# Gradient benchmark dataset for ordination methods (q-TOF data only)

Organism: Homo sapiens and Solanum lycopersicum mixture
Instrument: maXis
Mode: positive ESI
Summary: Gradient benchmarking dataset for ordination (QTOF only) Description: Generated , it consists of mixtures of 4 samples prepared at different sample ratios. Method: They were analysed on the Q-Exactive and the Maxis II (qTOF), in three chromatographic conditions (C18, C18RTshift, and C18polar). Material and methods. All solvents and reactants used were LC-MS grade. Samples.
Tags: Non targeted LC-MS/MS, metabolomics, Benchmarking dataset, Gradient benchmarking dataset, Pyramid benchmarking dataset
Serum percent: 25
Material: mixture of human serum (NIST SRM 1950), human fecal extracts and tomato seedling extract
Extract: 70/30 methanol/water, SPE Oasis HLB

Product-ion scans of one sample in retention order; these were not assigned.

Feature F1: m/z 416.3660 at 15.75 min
151.075:999 150.067:242 152.080:189 191.105:183 416.370:181 119.086:39 176.086:35 192.106:35 163.109:34 109.060:33 165.088:30 163.073:27 205.122:25 119.135:22

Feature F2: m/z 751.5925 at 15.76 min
357.280:999 358.281:364 359.295:231 195.138:174 149.135:115 215.180:99 709.390:92 339.273:90 163.148:89 247.169:71 135.118:70 321.251:64 243.215:56 711.380:56

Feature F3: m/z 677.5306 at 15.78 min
377.264:999 677.527:951 378.270:367 551.319:188 495.278:174 549.317:142 607.385:142 439.197:136 674.508:121 605.382:116 379.277:101 661.441:101 675.492:98 675.545:93

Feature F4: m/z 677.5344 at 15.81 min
377.265:999 677.531:666 378.270:225 549.313:218 605.378:138 495.260:89 661.439:78 551.327:70 493.250:63 323.255:47 125.022:44 550.312:39 379.270:36 606.381:35

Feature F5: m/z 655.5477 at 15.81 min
277.252:999 295.260:514 278.255:365 113.061:191 95.050:91 296.264:86 149.095:41 95.087:38 652.484:30 653.510:28 259.240:28 133.976:24 279.258:23

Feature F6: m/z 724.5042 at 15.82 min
685.433:999 686.435:438 661.438:180 605.375:148 607.381:100 551.331:93 495.264:92 606.376:92 662.445:75 549.307:72 552.327:66 550.323:52 679.447:51 608.395:47

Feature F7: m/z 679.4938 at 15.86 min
377.265:999 677.531:669 401.261:257 679.488:230 511.256:183 549.312:163 495.265:163 378.269:153 551.327:151 493.246:103 439.203:94 605.377:83 661.440:74 550.316:68

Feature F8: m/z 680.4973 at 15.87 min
377.267:999 401.266:561 495.265:409 511.258:381 678.534:314 493.254:293 567.321:293 402.269:292 677.534:290 549.318:281 680.492:262 605.377:241 378.267:232 551.327:209

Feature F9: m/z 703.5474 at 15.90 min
701.427:999 573.485:119 403.281:116 703.554:88 595.471:52 404.298:26 701.556:23 134.984:22

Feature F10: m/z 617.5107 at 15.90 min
617.509:999 540.006:835 558.015:368 413.978:303 455.982:300 477.992:278 476.000:191 289.941:151 351.963:150 615.503:128 393.973:116 373.962:112 186.960:108 254.933:108

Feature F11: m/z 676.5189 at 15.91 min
377.268:999 321.243:521 676.522:459 673.389:202 511.259:177 401.265:174 674.382:123 549.311:105 661.438:102 567.324:98 378.277:91 673.526:89 294.239:80 439.214:79

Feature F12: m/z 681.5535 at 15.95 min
679.522:999 495.267:483 551.326:415 303.268:382 607.392:285 403.283:219 401.269:182 549.310:182 679.446:173 511.258:168 496.275:164 573.479:154 113.060:146 321.276:125

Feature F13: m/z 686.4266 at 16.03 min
573.485:999 574.492:353 169.026:274 683.529:246 261.221:232 684.524:206 575.506:183 147.116:170 239.237:162 135.114:156 313.269:156 137.058:149 173.130:88 617.505:88

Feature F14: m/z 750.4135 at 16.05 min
709.379:999 711.379:479 710.385:401 712.387:103 693.345:40 711.309:38 221.075:24 747.480:22 748.453:22 175.131:21 419.315:20

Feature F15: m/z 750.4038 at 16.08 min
709.380:999 711.380:492 710.381:466 712.380:158 711.309:64 693.346:56 710.317:43 613.479:27 712.316:23 747.473:23 653.303:21

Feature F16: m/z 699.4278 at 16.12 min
697.538:999 629.474:128 125.026:97 573.490:90 630.468:73 419.256:68 335.261:62 401.274:62 93.080:59 123.045:55 415.249:55 417.270:49 121.099:48 637.535:48

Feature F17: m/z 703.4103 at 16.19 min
671.383:999 672.384:395 703.411:270 701.430:233 645.370:114 685.394:106 483.224:92 686.401:80 673.391:73 134.984:56 646.374:52 573.474:51 700.413:51 655.334:47

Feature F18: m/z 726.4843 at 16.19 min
685.436:999 686.437:465 647.421:188 648.428:137 687.443:127 591.359:95 323.192:57 656.494:50 592.372:48 535.300:47 536.304:46 655.490:33 473.195:28 451.222:27

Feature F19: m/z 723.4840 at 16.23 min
685.436:999 655.490:322 686.440:268 656.491:222 647.425:191 401.265:98 551.324:98 495.268:94 591.352:90 721.531:90 496.268:80 375.247:70 664.451:64 552.337:56

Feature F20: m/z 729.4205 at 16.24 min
685.436:999 729.431:966 686.438:798 451.221:225 687.442:219 647.414:159 301.209:131 648.429:103 156.965:98 473.197:94 687.390:81 323.200:75 683.427:75 727.601:73

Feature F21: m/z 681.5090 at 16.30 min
401.267:999 681.507:565 402.267:259 495.264:117 551.330:101 622.487:91 403.278:80 607.382:56 341.247:52 573.492:52 679.536:37 552.337:35 197.153:35 123.042:34

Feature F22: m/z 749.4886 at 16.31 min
681.511:999 709.380:637 710.383:563 401.265:533 682.507:491 711.393:265 402.268:196 681.445:138 683.567:95 403.279:90 709.301:86 693.347:81 683.511:81 123.043:76

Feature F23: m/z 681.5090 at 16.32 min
401.266:999 681.506:715 402.269:251 125.022:54 403.275:41 495.261:26 579.477:23 299.234:23 621.482:21

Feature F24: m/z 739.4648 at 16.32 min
681.510:999 401.267:740 682.509:579 402.269:187 683.522:87 736.522:57 401.176:42 403.267:41 681.345:39 737.604:38 123.046:36 186.129:34 164.972:31 684.567:30

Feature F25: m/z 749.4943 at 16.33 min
681.505:999 401.266:705 682.511:473 402.269:177 709.379:155 683.517:136 711.387:58 710.385:48 684.501:34 403.280:33

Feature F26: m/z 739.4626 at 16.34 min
681.502:999 401.266:693 682.511:449 402.268:232 683.513:88 681.391:39 737.511:33 579.463:25 591.369:24 341.249:24 308.089:22 139.041:21 233.178:21 403.233:21

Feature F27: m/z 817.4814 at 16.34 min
681.504:999 401.265:745 682.505:440 683.511:134 402.269:109 815.580:61 153.138:52 684.510:50 487.824:46 233.175:43 681.399:42 563.359:42 107.969:39 682.443:37

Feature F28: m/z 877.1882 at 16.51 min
541.121:999 467.102:415 542.123:406 359.052:381 433.072:345 468.104:216 615.142:184 543.118:166 211.018:131 469.101:112 544.124:84 541.044:79 285.038:71 617.141:63

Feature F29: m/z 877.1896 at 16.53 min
541.124:999 542.123:445 467.103:425 543.119:281 359.058:248 433.072:213 468.097:133 615.133:122 360.057:118 435.070:84 544.124:73 469.103:72 618.142:69 137.002:67

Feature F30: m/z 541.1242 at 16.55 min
541.122:999 256.262:273 311.293:180 284.291:143 281.052:94 102.087:86 181.084:64 283.046:62 283.259:60 264.260:60 299.065:58 265.276:52 283.289:51

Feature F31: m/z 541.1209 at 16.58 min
541.123:999 256.264:193 311.294:169 283.267:104 284.295:78 346.972:56 179.101:46 284.265:42 237.111:42 167.051:40 111.115:38

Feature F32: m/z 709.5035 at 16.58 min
641.513:999 134.981:490 595.469:420 551.331:418 495.264:417 642.514:402 359.254:394 607.394:393 707.463:231 552.330:230 573.480:227 663.452:202 596.471:195 597.478:173

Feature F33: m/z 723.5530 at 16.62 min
723.555:999 445.291:348 685.435:321 148.997:191 361.271:105 686.436:85 446.291:76 597.475:68 575.503:60 109.100:40 598.491:33 607.383:28 721.537:28 223.112:24

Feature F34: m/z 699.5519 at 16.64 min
699.552:999 641.509:200 359.258:145 123.044:85 642.510:65 132.989:62 277.138:60 313.264:60 697.549:60 575.396:57 639.519:57 697.605:55 233.176:55 175.142:54

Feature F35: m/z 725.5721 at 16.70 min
725.571:999 685.435:729 723.550:523 686.442:475 149.000:265 445.293:193 687.438:97 597.492:97 363.289:95 723.490:94 361.268:61 575.509:46 446.287:44 722.555:36

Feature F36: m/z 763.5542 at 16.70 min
763.550:999 401.264:352 403.290:171 703.521:95 101.073:71 402.273:67 409.265:51 703.478:45 704.556:43 404.296:42 301.059:40 761.609:40 694.985:40

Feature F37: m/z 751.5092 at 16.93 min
683.523:999 401.265:647 684.526:467 402.270:130 685.529:120 403.276:58 581.487:24 686.549:21 125.022:21

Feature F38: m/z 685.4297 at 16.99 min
401.264:999 685.435:884 683.522:721 402.271:254 403.276:52 683.428:51 125.019:44 237.115:24 404.291:23 619.506:22 623.500:20

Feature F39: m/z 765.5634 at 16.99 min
765.564:999 403.280:251 101.074:92 706.536:68 404.291:58 701.444:56 705.526:53 333.172:53 369.174:46 699.539:46 210.120:44 203.015:42 157.119:39 337.160:39
